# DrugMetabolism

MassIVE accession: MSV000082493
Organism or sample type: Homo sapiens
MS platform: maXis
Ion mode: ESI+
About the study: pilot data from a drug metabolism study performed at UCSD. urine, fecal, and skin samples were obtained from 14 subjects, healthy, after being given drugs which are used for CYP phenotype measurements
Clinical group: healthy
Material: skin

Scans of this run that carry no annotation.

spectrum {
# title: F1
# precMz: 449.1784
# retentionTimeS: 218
Peak	mz	Height
1	449.1778	999
2	447.2406	66
3	447.2630	63
4	333.0921	38
5	446.3038	30
6	351.2114	28
7	429.2478	25
8	191.1016	25
9	121.0974	21
10	307.1502	21
11	227.1284	19
12	407.1292	19
13	393.2257	18
14	433.2050	18
}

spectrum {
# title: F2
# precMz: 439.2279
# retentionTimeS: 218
Peak	mz	Height
1	439.2288	999
2	437.2610	190
3	165.0912	72
4	217.0808	66
5	133.0968	57
6	163.1076	56
7	312.1251	56
8	418.8756	56
9	401.2111	54
10	143.0924	53
11	251.1244	50
12	214.0844	48
13	399.8026	48
14	367.9938	47
}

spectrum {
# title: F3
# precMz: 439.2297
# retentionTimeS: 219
Peak	mz	Height
1	439.2318	999
2	437.2567	319
3	437.2071	194
4	251.1299	132
5	436.2736	86
6	159.0930	84
7	201.1286	81
8	190.0753	79
9	319.1154	64
10	419.2854	64
11	304.1469	62
12	423.1133	62
13	229.1556	60
14	251.0927	60
}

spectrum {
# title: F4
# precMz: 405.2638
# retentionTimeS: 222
Peak	mz	Height
1	405.2596	999
2	403.2478	213
3	333.1983	173
4	387.2419	167
5	403.2126	153
6	315.0733	122
7	95.0863	111
8	403.1877	111
9	292.1198	99
10	292.1983	97
11	365.2503	97
12	372.1769	97
13	378.0255	85
14	293.6777	82
}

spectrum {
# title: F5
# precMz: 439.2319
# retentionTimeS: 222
Peak	mz	Height
1	439.2323	999
2	437.2396	132
3	294.1122	110
4	233.1198	91
5	189.0916	87
6	436.2751	85
7	312.1162	82
8	135.0775	74
9	384.7123	69
10	124.0359	61
11	149.0925	59
12	163.1071	59
13	143.1166	56
14	159.9756	56
}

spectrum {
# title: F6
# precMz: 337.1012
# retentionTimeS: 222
Peak	mz	Height
1	337.1046	999
2	335.2195	240
3	335.1829	79
4	237.1068	40
5	268.0051	34
6	259.0855	32
7	267.1331	32
8	217.0218	31
9	194.0835	30
10	223.1414	30
11	291.1980	30
12	310.1941	30
13	223.0938	29
14	99.0783	28
}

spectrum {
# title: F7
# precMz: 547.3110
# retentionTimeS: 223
Peak	mz	Height
1	545.3436	999
2	341.1965	791
3	545.3004	758
4	545.2324	589
5	529.3004	511
6	213.1074	477
7	373.2188	455
8	335.1828	443
9	387.2032	443
10	337.1000	365
11	359.2039	342
12	227.1255	280
13	530.3287	253
14	203.1294	241
}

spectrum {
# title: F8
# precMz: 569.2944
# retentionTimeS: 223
Peak	mz	Height
1	569.2898	999
2	566.3788	440
3	567.3248	189
4	567.2760	143
5	565.3570	115
6	293.1506	111
7	567.3911	108
8	302.1783	100
9	415.2379	82
10	171.1095	78
11	400.1512	74
12	179.0732	72
13	554.3279	72
14	127.0703	67
}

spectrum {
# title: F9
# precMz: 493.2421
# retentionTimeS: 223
Peak	mz	Height
1	493.2426	999
2	491.2941	159
3	143.1061	57
4	490.2552	50
5	167.1105	39
6	227.1214	39
7	491.2292	37
8	320.1255	34
9	95.0425	31
10	181.0800	30
11	331.1783	30
12	233.0889	29
13	253.1609	29
14	455.3044	29
}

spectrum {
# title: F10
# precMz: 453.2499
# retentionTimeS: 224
Peak	mz	Height
1	453.2453	999
2	451.2630	328
3	451.1779	199
4	451.2292	194
5	333.1209	117
6	309.1736	104
7	353.1299	102
8	411.9973	102
9	315.1178	97
10	222.1989	94
11	395.6953	94
12	450.2718	94
13	393.2435	92
14	149.0926	89
}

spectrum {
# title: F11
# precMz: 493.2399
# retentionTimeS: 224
Peak	mz	Height
1	493.2397	999
2	491.3031	345
3	491.2644	204
4	403.0312	141
5	143.1057	123
6	335.2420	96
7	291.1308	91
8	327.0761	88
9	462.1598	88
10	455.0364	86
11	223.1320	81
12	277.1952	81
13	334.3085	81
14	491.1666	81
}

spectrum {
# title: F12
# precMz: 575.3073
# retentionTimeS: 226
Peak	mz	Height
1	227.1248	999
2	401.2187	877
3	575.3154	792
4	539.2908	608
5	387.2001	579
6	557.2875	579
7	213.1123	519
8	337.1025	485
9	558.3079	471
10	415.2336	452
11	369.1873	410
12	363.2111	283
13	157.0843	221
14	349.2046	217
}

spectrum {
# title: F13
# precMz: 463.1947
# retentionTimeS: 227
Peak	mz	Height
1	463.1946	999
2	461.2413	77
3	461.3200	50
4	347.1047	46
5	291.1642	44
6	461.2886	41
7	264.1209	38
8	460.3348	29
9	461.1912	29
10	81.0612	27
11	363.1750	27
12	107.0873	26
13	403.2449	26
14	461.1226	26
}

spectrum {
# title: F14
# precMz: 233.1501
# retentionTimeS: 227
Peak	mz	Height
1	233.1532	999
2	219.1106	273
3	186.1019	161
4	200.0963	152
5	200.0709	134
6	112.9715	121
7	177.0087	121
8	113.9603	116
9	147.0282	108
10	179.0925	108
11	212.8553	108
12	207.0552	103
13	209.0618	103
14	111.1150	99
}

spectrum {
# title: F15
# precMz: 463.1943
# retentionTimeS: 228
Peak	mz	Height
1	463.1936	999
2	461.2508	115
3	280.2658	109
4	460.3336	73
5	347.0939	56
6	177.1259	55
7	277.1435	44
8	227.1390	37
9	417.2621	37
10	179.1016	37
11	233.1179	35
12	304.1430	35
13	301.1108	34
14	327.2086	34
}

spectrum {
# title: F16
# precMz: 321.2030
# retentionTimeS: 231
Peak	mz	Height
1	321.2019	999
2	319.2258	656
3	319.1842	432
4	247.0834	57
5	220.0513	55
6	204.0578	54
7	216.9889	52
8	165.2164	50
9	303.1472	50
10	242.0999	49
11	125.0909	47
12	149.1231	45
13	182.9738	45
14	267.2109	45
}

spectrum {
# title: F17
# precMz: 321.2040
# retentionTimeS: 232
Peak	mz	Height
1	321.2054	999
2	319.2194	219
3	319.1895	170
4	193.1229	76
5	199.1154	76
6	261.1045	74
7	182.8480	65
8	227.0891	65
9	151.1013	57
10	79.0507	55
11	209.1089	55
12	261.0444	55
13	301.2532	53
14	109.0951	51
}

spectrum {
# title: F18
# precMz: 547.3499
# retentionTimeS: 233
Peak	mz	Height
1	545.3462	999
2	337.1006	774
3	529.3287	525
4	545.2787	331
5	387.2334	315
6	345.2061	257
7	359.2413	233
8	511.3282	226
9	175.1456	198
10	261.1101	198
11	369.2169	191
12	267.1672	183
13	299.1657	183
14	319.1889	183
}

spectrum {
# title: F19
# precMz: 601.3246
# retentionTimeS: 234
Peak	mz	Height
1	583.3105	999
2	413.2180	971
3	227.1330	560
4	397.2282	273
5	584.3079	268
6	385.2235	216
7	414.2200	216
8	599.3498	194
9	399.2323	191
10	584.3432	157
11	228.1252	154
12	379.2068	140
13	415.2247	134
14	187.0668	131
}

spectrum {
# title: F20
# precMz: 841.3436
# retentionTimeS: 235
Peak	mz	Height
1	841.3440	999
2	781.3241	243
3	722.3134	66
4	782.3212	63
5	721.2981	54
6	312.2734	39
7	474.7767	39
8	658.5130	39
9	723.3110	36
10	529.2952	34
11	149.0934	32
12	653.3662	32
13	839.4557	32
14	83.0533	31
}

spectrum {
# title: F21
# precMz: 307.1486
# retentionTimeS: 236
Peak	mz	Height
1	245.0661	999
2	83.0819	743
3	263.0793	699
4	305.1638	462
5	202.0817	300
6	235.0800	293
7	264.0869	281
8	189.0453	237
9	99.0777	225
10	208.0995	212
11	277.0968	212
12	255.8889	206
13	297.1595	200
14	168.0756	194
}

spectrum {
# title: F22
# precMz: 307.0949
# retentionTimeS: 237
Peak	mz	Height
1	307.0941	999
2	227.0578	231
3	239.1185	104
4	305.1555	104
5	205.8621	89
6	180.0723	82
7	143.1304	77
8	261.0428	77
9	228.0083	75
10	159.1286	67
11	245.0692	67
12	177.0535	65
13	181.0759	65
14	227.1839	65
}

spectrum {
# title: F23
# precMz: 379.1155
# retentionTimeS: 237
Peak	mz	Height
1	379.1158	999
2	377.2307	92
3	135.1166	69
4	185.1150	60
5	323.2050	58
6	156.0764	55
7	125.0904	53
8	236.1269	52
9	115.9547	49
10	271.0998	45
11	159.1034	44
12	243.1423	44
13	361.1976	44
14	155.1018	42
}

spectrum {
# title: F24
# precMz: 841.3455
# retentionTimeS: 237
Peak	mz	Height
1	841.3457	999
2	781.3247	173
3	721.3032	64
4	783.3356	51
5	839.4060	38
6	782.3134	38
7	661.3036	34
8	839.4641	28
9	279.1719	26
10	839.5195	26
11	839.2783	25
12	601.2753	25
13	838.4910	24
14	335.1798	23
}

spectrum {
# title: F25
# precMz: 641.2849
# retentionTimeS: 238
Peak	mz	Height
1	641.2846	999
2	453.1825	246
3	227.1256	230
4	639.3384	145
5	263.0795	112
6	245.0733	107
7	454.1816	95
8	471.1896	75
9	301.0929	58
10	333.2053	47
11	277.1890	40
12	625.3245	38
13	638.3774	38
14	144.0730	36
}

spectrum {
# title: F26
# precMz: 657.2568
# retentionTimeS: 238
Peak	mz	Height
1	657.2509	999
2	469.1515	783
3	227.1265	671
4	261.0431	297
5	470.1563	279
6	487.1512	152
7	467.1569	151
8	243.0270	129
9	471.1574	120
10	471.2486	115
11	228.1300	102
12	655.2994	97
13	655.3674	97
14	413.1294	94
}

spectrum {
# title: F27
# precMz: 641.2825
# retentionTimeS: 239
Peak	mz	Height
1	641.2841	999
2	227.1329	261
3	471.1895	232
4	453.1771	204
5	639.3263	180
6	638.2980	94
7	365.0818	90
8	285.0294	88
9	373.2053	88
10	251.0287	84
11	333.2045	84
12	353.2174	75
13	452.8021	73
14	454.1751	71
}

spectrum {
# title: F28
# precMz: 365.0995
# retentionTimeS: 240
Peak	mz	Height
1	365.1022	999
2	363.1747	105
3	181.0769	58
4	363.2281	56
5	211.1049	46
6	298.1436	45
7	354.2287	45
8	180.9914	42
9	123.0517	38
10	223.1050	36
11	255.0574	36
12	83.0736	34
13	162.9687	33
14	243.0330	32
}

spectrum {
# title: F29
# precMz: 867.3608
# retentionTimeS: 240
Peak	mz	Height
1	867.3636	999
2	807.3507	216
3	808.3386	161
4	601.3438	108
5	593.1205	105
6	311.0935	99
7	726.5912	96
8	123.1089	93
9	332.1158	93
10	419.2461	91
11	449.1956	91
12	165.0807	88
13	239.1526	88
14	474.2076	88
}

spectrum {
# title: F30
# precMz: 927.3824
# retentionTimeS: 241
Peak	mz	Height
1	927.3818	999
2	867.3570	82
3	437.1926	73
4	807.3342	58
5	868.3658	44
6	629.9421	19
7	195.0988	19
8	712.4126	18
9	585.0283	18
10	438.1968	16
11	445.2558	16
12	365.2193	15
13	869.3756	15
14	516.3175	15
}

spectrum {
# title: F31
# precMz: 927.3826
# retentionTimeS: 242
Peak	mz	Height
1	927.3817	999
2	867.3582	132
3	868.3568	39
4	437.1944	38
5	748.3180	33
6	807.3309	27
7	628.2971	27
8	262.1800	23
9	868.4066	22
10	801.0079	20
11	872.1910	20
12	515.3438	19
13	651.9580	18
14	869.3744	18
}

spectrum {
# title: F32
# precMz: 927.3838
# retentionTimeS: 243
Peak	mz	Height
1	927.3809	999
2	867.3608	150
3	868.3737	74
4	807.3366	68
5	925.3591	36
6	611.2900	30
7	627.2900	29
8	687.3113	29
9	227.1416	27
10	365.2199	26
11	546.5845	25
12	449.2531	24
13	925.4048	24
14	173.0946	23
}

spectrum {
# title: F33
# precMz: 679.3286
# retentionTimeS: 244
Peak	mz	Height
1	679.3282	999
2	365.1375	415
3	369.1727	277
4	367.1640	249
5	677.4501	249
6	677.3702	199
7	385.1684	180
8	367.2122	174
9	677.3254	149
10	307.1885	147
11	510.6972	127
12	349.1515	125
13	337.1065	122
14	605.2825	108
}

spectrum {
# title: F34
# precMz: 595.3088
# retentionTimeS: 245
Peak	mz	Height
1	595.3099	999
2	593.3301	113
3	407.2009	64
4	275.1264	54
5	211.0905	32
6	335.2091	30
7	437.2363	30
8	283.1505	29
9	146.0847	24
10	101.0671	23
11	408.2058	23
12	183.1762	22
13	353.1346	21
14	269.2159	21
}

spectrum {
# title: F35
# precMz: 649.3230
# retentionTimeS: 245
Peak	mz	Height
1	335.2211	999
2	649.3228	564
3	337.1076	284
4	336.2234	225
5	647.4078	87
6	337.2261	79
7	338.1043	74
8	646.3947	58
9	338.2425	49
10	647.2862	43
11	334.2096	37
12	331.1740	34
13	461.2101	32
14	475.2355	32
}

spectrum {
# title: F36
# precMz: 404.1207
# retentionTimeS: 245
Peak	mz	Height
1	399.1129	999
2	381.1034	610
3	291.1271	394
4	363.0924	265
5	255.1052	150
6	379.1054	90
7	275.1586	86
8	401.1133	83
9	397.1122	79
10	163.0804	74
11	309.1384	72
12	400.1115	72
13	351.6945	67
14	402.2625	65
}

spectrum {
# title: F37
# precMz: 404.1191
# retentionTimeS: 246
Peak	mz	Height
1	399.1141	999
2	381.1017	465
3	291.1247	345
4	363.0908	211
5	400.1102	142
6	401.1174	138
7	397.1219	109
8	273.1115	102
9	109.0983	94
10	255.1013	82
11	365.1376	76
12	268.0789	71
13	293.1270	65
14	271.0795	64
}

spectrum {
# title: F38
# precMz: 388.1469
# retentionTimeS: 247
Peak	mz	Height
1	365.1291	999
2	93.0656	525
3	386.2437	391
4	275.1469	371
5	134.0731	360
6	163.0721	350
7	271.1546	350
8	307.0524	340
9	275.1845	330
10	225.0798	319
11	285.0305	319
12	353.6798	319
13	359.1654	319
14	239.1490	309
}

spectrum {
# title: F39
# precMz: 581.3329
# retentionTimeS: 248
Peak	mz	Height
1	581.3295	999
2	579.3470	897
3	578.3663	364
4	579.3926	228
5	422.2280	219
6	277.1792	216
7	578.3250	210
8	363.2093	191
9	125.0909	145
10	279.1223	139
11	323.1239	136
12	421.2277	136
13	337.1079	133
14	379.2144	120
}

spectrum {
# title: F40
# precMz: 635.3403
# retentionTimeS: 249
Peak	mz	Height
1	635.3411	999
2	337.1041	175
3	633.3436	125
4	633.3950	102
5	409.2269	75
6	321.1661	64
7	311.1251	52
8	632.3604	47
9	249.0992	46
10	365.2420	40
11	557.2538	40
12	176.0941	38
13	307.1924	38
14	325.1764	38
}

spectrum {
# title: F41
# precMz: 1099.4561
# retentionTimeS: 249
Peak	mz	Height
1	1099.4553	999
2	1039.4414	127
3	979.4075	52
4	920.4130	33
5	859.3611	29
6	1040.4381	26
7	980.4266	21
8	799.3349	19
9	391.2073	18
10	1041.4407	18
11	339.2303	16
12	791.3923	16
13	995.8076	16
14	1032.3733	16
}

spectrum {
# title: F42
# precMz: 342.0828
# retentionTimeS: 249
Peak	mz	Height
1	149.0577	999
2	283.0261	811
3	105.0300	791
4	265.0149	173
5	239.0001	166
6	342.0826	136
7	284.0292	102
8	150.0602	102
9	285.0274	80
10	281.0313	77
11	212.9838	66
12	220.9881	61
13	182.9734	51
14	267.0187	36
}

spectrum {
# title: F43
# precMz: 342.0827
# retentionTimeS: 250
Peak	mz	Height
1	149.0573	999
2	105.0296	932
3	283.0266	902
4	342.0837	214
5	265.0146	151
6	238.9997	144
7	284.0299	138
8	150.0605	100
9	106.0329	80
10	285.0281	76
11	281.0315	68
12	267.0164	43
13	182.9727	40
14	220.9884	39
}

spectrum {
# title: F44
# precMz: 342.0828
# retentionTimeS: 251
Peak	mz	Height
1	149.0578	999
2	105.0296	867
3	283.0261	846
4	342.0832	271
5	265.0145	176
6	239.0005	126
7	284.0305	106
8	150.0614	98
9	267.0160	66
10	285.0254	65
11	281.0314	59
12	200.9830	40
13	212.9826	40
14	106.0332	40
}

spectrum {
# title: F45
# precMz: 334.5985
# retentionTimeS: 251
Peak	mz	Height
1	149.0577	999
2	150.0611	330
3	105.0296	273
4	197.0114	97
5	267.0525	75
6	215.0226	68
7	285.0648	59
8	160.9885	33
9	249.0469	32
10	198.0165	29
11	151.0605	26
12	179.0009	24
13	273.0788	22
}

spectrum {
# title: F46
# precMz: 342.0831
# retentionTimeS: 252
Peak	mz	Height
1	149.0578	999
2	105.0297	803
3	283.0247	629
4	342.0830	207
5	265.0141	135
6	150.0614	122
7	238.9996	104
8	284.0316	86
9	285.0270	71
10	106.0325	62
11	340.1155	57
12	267.0180	47
13	163.0738	43
14	281.0337	35
}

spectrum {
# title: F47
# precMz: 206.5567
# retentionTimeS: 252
Peak	mz	Height
1	105.0292	999
2	197.0065	235
3	195.0456	152
4	194.9727	140
5	182.9788	104
6	178.9999	94
7	205.0078	71
8	204.1199	62
9	137.0631	58
10	196.9518	58
11	98.0707	55
12	135.9482	55
13	166.0975	55
14	137.0995	51
}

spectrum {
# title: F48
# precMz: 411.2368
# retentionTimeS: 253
Peak	mz	Height
1	411.2344	999
2	135.1144	176
3	409.2214	157
4	387.1754	130
5	143.1042	112
6	217.0177	100
7	337.1697	88
8	258.0454	85
9	372.6863	83
10	408.1511	83
11	280.1052	81
12	241.0953	76
13	378.1105	76
14	372.1060	71
}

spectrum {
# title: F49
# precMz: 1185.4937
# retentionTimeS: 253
Peak	mz	Height
1	1185.4878	999
2	1125.4580	96
3	945.4236	30
4	615.0168	29
5	1005.4502	28
6	1065.3588	27
7	1127.5277	27
8	1065.4352	26
9	945.4028	25
10	220.1229	23
11	825.3945	23
12	885.4278	23
13	1009.8223	23
14	705.2990	22
}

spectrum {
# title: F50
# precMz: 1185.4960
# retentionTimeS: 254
Peak	mz	Height
1	1185.4932	999
2	1126.4573	73
3	1066.4635	46
4	1065.4406	42
5	1125.4729	39
6	1122.3462	38
7	561.1442	27
8	1005.4157	26
9	984.3726	21
10	176.1065	19
11	847.1928	19
12	851.0710	19
13	141.0864	18
14	837.3381	18
}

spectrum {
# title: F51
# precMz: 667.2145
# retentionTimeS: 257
Peak	mz	Height
1	337.1045	999
2	338.1087	252
3	353.0992	112
4	335.2198	63
5	233.0773	53
6	339.1117	47
7	665.3509	44
8	354.1013	43
9	665.3917	35
10	664.3378	34
11	335.1855	27
12	339.2556	24
13	663.3505	24
14	336.2302	21
}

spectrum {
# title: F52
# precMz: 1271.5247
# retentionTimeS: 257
Peak	mz	Height
1	1271.5238	999
2	1211.5122	38
3	1151.4969	38
4	1091.4542	31
5	1213.5120	28
6	1212.5171	25
7	228.1506	21
8	221.1334	18
9	469.2740	18
10	645.1954	17
11	1092.4685	17
12	589.0928	16
13	1086.6365	16
14	1091.1450	16
}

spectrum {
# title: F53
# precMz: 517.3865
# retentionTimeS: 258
Peak	mz	Height
1	517.3876	999
2	515.3701	540
3	515.3007	233
4	184.0716	228
5	309.1680	123
6	261.1281	121
7	249.1470	116
8	83.0449	114
9	358.0478	107
10	514.2716	100
11	515.2548	98
12	467.3339	88
13	123.0362	82
14	331.2287	82
}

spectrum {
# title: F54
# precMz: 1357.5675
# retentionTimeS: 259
Peak	mz	Height
1	1357.5645	999
2	1297.5466	120
3	1298.5599	47
4	1299.5432	41
5	1117.4889	30
6	1251.2059	30
7	1297.4725	30
8	209.1543	29
9	968.1655	27
10	1238.5107	27
11	947.1620	26
12	423.0346	25
13	897.5538	25
14	605.2996	23
}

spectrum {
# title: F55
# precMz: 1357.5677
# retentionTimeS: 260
Peak	mz	Height
1	1357.5630	999
2	1297.5435	58
3	1000.5389	49
4	1237.5103	37
5	937.4265	28
6	133.0903	25
7	1312.3009	25
8	1352.7607	23
9	1226.8044	22
10	489.2761	21
11	1298.5497	21
12	405.0343	20
13	609.0886	20
14	1299.5520	20
}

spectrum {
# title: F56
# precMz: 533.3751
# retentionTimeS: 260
Peak	mz	Height
1	531.3652	999
2	531.2952	145
3	530.3517	133
4	249.1516	92
5	531.2544	90
6	531.4417	82
7	499.3282	76
8	247.1297	74
9	221.1233	72
10	365.1426	71
11	303.1629	67
12	473.3193	67
13	478.5683	65
14	524.7975	63
}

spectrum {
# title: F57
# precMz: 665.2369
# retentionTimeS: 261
Peak	mz	Height
1	351.1214	999
2	337.1038	752
3	352.1254	307
4	663.4161	95
5	338.1078	87
6	663.3344	86
7	353.1250	78
8	663.3740	70
9	335.2189	50
10	339.1080	45
11	507.2589	40
12	303.1505	39
13	339.1355	39
14	207.1310	37
}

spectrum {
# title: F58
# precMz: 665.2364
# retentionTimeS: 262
Peak	mz	Height
1	337.1065	999
2	351.1202	920
3	352.1245	302
4	338.1076	172
5	662.3699	77
6	663.3319	65
7	663.4225	53
8	353.1312	47
9	335.1224	41
10	333.2065	40
11	337.2731	40
12	662.4434	34
13	416.2798	33
14	351.1765	29
}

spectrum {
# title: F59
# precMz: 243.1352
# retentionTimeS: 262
Peak	mz	Height
1	243.1364	999
2	211.0873	74
3	173.0197	62
4	201.0768	51
5	227.1292	51
6	171.0714	45
7	194.1248	43
8	164.9621	40
9	173.1190	40
10	175.0642	38
11	207.1458	34
}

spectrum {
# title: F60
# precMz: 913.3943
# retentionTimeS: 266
Peak	mz	Height
1	913.4029	999
2	135.1131	159
3	295.1704	146
4	853.3732	143
5	911.6143	127
6	199.1185	124
7	289.1622	124
8	474.3002	118
9	509.3239	118
10	219.1046	115
11	910.4100	115
12	877.0278	111
13	911.5357	108
14	693.3869	105
}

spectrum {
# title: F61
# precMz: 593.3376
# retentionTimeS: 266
Peak	mz	Height
1	593.3360	999
2	591.3445	625
3	591.4080	238
4	307.0930	185
5	275.1246	169
6	590.3412	169
7	578.3599	159
8	337.2411	155
9	591.2982	149
10	517.7852	139
11	125.0933	136
12	135.1434	129
13	432.3234	129
14	293.2013	122
}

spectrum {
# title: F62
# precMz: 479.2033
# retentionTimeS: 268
Peak	mz	Height
1	479.2042	999
2	477.2778	95
3	477.3282	95
4	425.3426	65
5	195.0481	57
6	189.1268	46
7	235.0802	43
8	279.0648	42
9	405.1609	42
10	412.3188	42
11	287.1638	41
12	320.1923	41
13	359.1113	40
14	447.3128	39
}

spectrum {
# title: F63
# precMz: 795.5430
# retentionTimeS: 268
Peak	mz	Height
1	795.5449	999
2	793.4585	58
3	337.1136	32
4	480.2579	31
5	792.4101	30
6	792.4916	30
7	430.2147	26
8	356.1902	25
9	780.9500	24
10	677.4027	23
11	368.2504	23
12	375.2727	23
13	715.5371	23
14	461.2516	22
}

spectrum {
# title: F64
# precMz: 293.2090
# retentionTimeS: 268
Peak	mz	Height
1	293.2062	999
2	271.1006	190
3	219.0869	135
4	182.0487	97
5	277.2063	93
6	260.1132	84
7	111.0759	77
8	187.1476	77
9	247.2121	77
10	138.0458	74
11	145.0970	74
12	221.1537	71
13	237.0432	71
14	259.1855	71
}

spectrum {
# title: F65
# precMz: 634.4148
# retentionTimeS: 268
Peak	mz	Height
1	365.1368	999
2	454.3532	766
3	154.0849	190
4	455.3549	188
5	366.1414	156
6	436.3474	101
7	632.3799	94
8	472.3700	82
9	142.0878	62
10	424.3432	57
11	456.3592	56
12	291.1577	53
13	631.3304	51
14	172.0969	49
}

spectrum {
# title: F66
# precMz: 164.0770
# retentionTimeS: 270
Peak	mz	Height
1	105.0296	999
2	164.0761	191
3	106.0316	133
4	77.0333	26
5	145.0469	21
}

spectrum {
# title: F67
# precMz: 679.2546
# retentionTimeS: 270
Peak	mz	Height
1	337.1046	999
2	365.1361	671
3	338.1096	238
4	366.1382	140
5	335.2211	62
6	677.4282	36
7	339.1200	23
8	321.1534	20
}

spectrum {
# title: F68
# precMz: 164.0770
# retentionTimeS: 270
Peak	mz	Height
1	105.0285	999
2	164.0783	256
3	95.0437	60
4	141.9616	55
5	113.9602	50
6	138.9840	50
7	147.1132	47
8	106.0326	42
9	106.8968	42
10	120.0777	40
}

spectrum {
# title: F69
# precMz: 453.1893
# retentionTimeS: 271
Peak	mz	Height
1	453.1895	999
2	451.2677	103
3	149.0588	68
4	451.3016	57
5	163.1282	50
6	317.1911	46
7	157.0842	44
8	249.1917	44
9	418.0097	40
10	161.0969	33
11	107.0855	32
12	155.1315	32
13	321.2357	32
14	433.3051	32
}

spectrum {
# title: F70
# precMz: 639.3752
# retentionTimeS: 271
Peak	mz	Height
1	639.3762	999
2	637.3809	166
3	89.0552	114
4	124.0787	101
5	274.2245	95
6	637.4344	92
7	177.1136	90
8	636.4590	90
9	155.0975	85
10	474.3391	84
11	452.2466	79
12	475.2706	79
13	637.7028	74
14	365.1352	73
}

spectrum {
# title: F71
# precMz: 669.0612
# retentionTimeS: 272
Peak	mz	Height
1	669.0591	999
2	667.4049	133
3	667.0639	96
4	133.0835	70
5	232.1301	63
6	177.1104	61
7	451.2354	53
8	666.7225	42
9	188.1039	41
10	667.2945	39
11	371.1585	38
12	666.4188	38
13	331.1823	35
14	124.0803	34
}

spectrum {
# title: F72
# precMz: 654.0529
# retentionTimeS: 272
Peak	mz	Height
1	654.0513	999
2	353.1764	459
3	335.1673	433
4	336.1707	117
5	652.3875	114
6	354.1831	92
7	652.0420	85
8	337.1045	76
9	177.1123	68
10	221.1388	66
11	365.1367	64
12	337.1736	61
13	133.0818	56
14	615.4077	50
}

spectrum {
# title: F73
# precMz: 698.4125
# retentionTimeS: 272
Peak	mz	Height
1	698.4126	999
2	695.3189	209
3	696.4188	164
4	677.3132	145
5	696.7580	143
6	353.1796	133
7	133.0809	115
8	678.3148	113
9	163.0740	101
10	335.1725	95
11	695.4302	93
12	365.1420	83
13	177.1098	81
14	166.0865	76
}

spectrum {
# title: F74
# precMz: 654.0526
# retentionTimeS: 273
Peak	mz	Height
1	654.0495	999
2	652.3862	141
3	652.0410	110
4	353.1796	72
5	144.0730	70
6	365.1403	70
7	177.1094	60
8	133.0820	54
9	335.1716	46
10	188.1038	44
11	247.2060	43
12	89.0558	41
13	221.1375	41
14	232.1333	40
}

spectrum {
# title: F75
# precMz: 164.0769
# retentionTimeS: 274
Peak	mz	Height
1	105.0298	999
2	164.0769	285
3	106.0328	114
}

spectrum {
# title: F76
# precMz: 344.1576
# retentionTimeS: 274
Peak	mz	Height
1	163.0735	999
2	105.0296	126
3	164.0768	108
}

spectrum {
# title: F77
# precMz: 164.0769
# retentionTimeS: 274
Peak	mz	Height
1	105.0296	999
2	164.0770	409
3	106.0326	127
}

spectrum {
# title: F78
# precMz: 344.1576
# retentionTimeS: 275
Peak	mz	Height
1	163.0735	999
2	105.0298	146
3	164.0771	112
}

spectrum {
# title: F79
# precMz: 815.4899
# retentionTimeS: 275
Peak	mz	Height
1	815.4871	999
2	813.5090	95
3	813.0062	91
4	133.0829	53
5	177.1086	28
6	247.2049	21
7	291.2348	21
8	812.4780	17
9	451.2313	12
10	89.0561	11
11	407.2007	11
12	221.1366	11
13	805.0052	11
14	804.5030	10
}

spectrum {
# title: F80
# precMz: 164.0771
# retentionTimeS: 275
Peak	mz	Height
1	105.0297	999
2	164.0770	292
3	106.0333	99
}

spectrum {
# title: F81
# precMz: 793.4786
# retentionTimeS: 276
Peak	mz	Height
1	793.4738	999
2	790.9907	118
3	791.4934	90
4	790.4676	39
5	133.0844	39
6	177.1106	32
7	89.0562	20
8	247.2077	18
9	291.2290	16
10	221.1392	16
11	265.1626	15
12	243.1497	12
13	199.1233	12
14	760.4686	12
}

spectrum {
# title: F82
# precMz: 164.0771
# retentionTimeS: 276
Peak	mz	Height
1	105.0296	999
2	164.0769	417
3	106.0330	131
}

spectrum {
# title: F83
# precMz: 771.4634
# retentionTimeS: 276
Peak	mz	Height
1	771.4606	999
2	768.9761	92
3	769.4830	75
4	768.4477	56
5	133.0829	55
6	427.1074	48
7	89.0560	39
8	177.1120	35
9	291.2301	31
10	221.1375	26
11	433.0503	19
12	445.1159	17
13	199.1226	16
14	243.1497	15
}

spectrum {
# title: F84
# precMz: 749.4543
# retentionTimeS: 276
Peak	mz	Height
1	749.4462	999
2	746.9680	92
3	747.4707	73
4	133.0836	57
5	746.4396	36
6	291.2319	36
7	177.1105	34
8	221.1394	32
9	89.0550	26
10	199.1253	18
11	243.1533	17
12	247.2048	17
13	265.1637	14
14	155.0994	13
}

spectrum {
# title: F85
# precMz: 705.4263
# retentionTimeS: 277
Peak	mz	Height
1	365.1364	999
2	705.4218	285
3	366.1397	182
4	702.9429	26
}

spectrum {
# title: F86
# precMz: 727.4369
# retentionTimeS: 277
Peak	mz	Height
1	727.4343	999
2	724.9551	91
3	725.4575	69
4	133.0831	36
5	177.1112	27
6	89.0553	27
7	291.2334	22
8	221.1379	18
9	724.4265	16
10	247.2059	15
11	265.1665	11
12	188.1037	10
13	243.1517	10
14	166.0881	9
}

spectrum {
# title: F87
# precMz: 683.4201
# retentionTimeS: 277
Peak	mz	Height
1	680.9292	999
2	133.0834	545
3	681.4293	525
4	177.1110	514
5	89.0559	423
6	221.1374	297
7	265.1638	257
8	199.1250	249
9	291.2291	242
10	247.2042	215
11	680.3976	191
12	155.0957	179
13	365.1366	167
14	243.1531	150
}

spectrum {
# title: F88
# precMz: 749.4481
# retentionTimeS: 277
Peak	mz	Height
1	749.4466	999
2	746.9677	99
3	747.4742	77
4	133.0840	39
5	291.2307	23
6	746.4408	22
7	199.1239	17
8	89.0538	17
9	221.1364	17
10	177.1081	16
11	87.0402	15
12	247.2099	14
13	144.0745	14
14	166.0902	13
}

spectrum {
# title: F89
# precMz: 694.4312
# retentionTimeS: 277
Peak	mz	Height
1	133.0839	999
2	291.2303	955
3	691.3934	832
4	691.9009	784
5	232.1314	762
6	188.1029	687
7	177.1106	674
8	89.0553	663
9	144.0743	655
10	254.1424	457
11	677.3090	422
12	692.4013	406
13	166.0872	352
14	333.2166	347
}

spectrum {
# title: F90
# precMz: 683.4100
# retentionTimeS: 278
Peak	mz	Height
1	683.4083	999
2	680.9295	92
3	681.4306	60
4	133.0825	34
5	177.1103	27
6	89.0546	18
7	672.4177	17
8	680.3979	16
9	221.1361	16
10	199.1241	15
11	291.2311	14
12	672.9182	11
13	366.1417	11
14	243.1533	11
}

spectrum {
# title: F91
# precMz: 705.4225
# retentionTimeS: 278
Peak	mz	Height
1	705.4203	999
2	365.1360	167
3	702.9417	82
4	703.4427	56
5	366.1409	35
6	177.1116	24
7	133.0839	24
8	291.2329	20
9	89.0556	16
10	702.4076	16
11	221.1359	13
12	166.0893	11
13	247.2036	11
14	335.2562	10
}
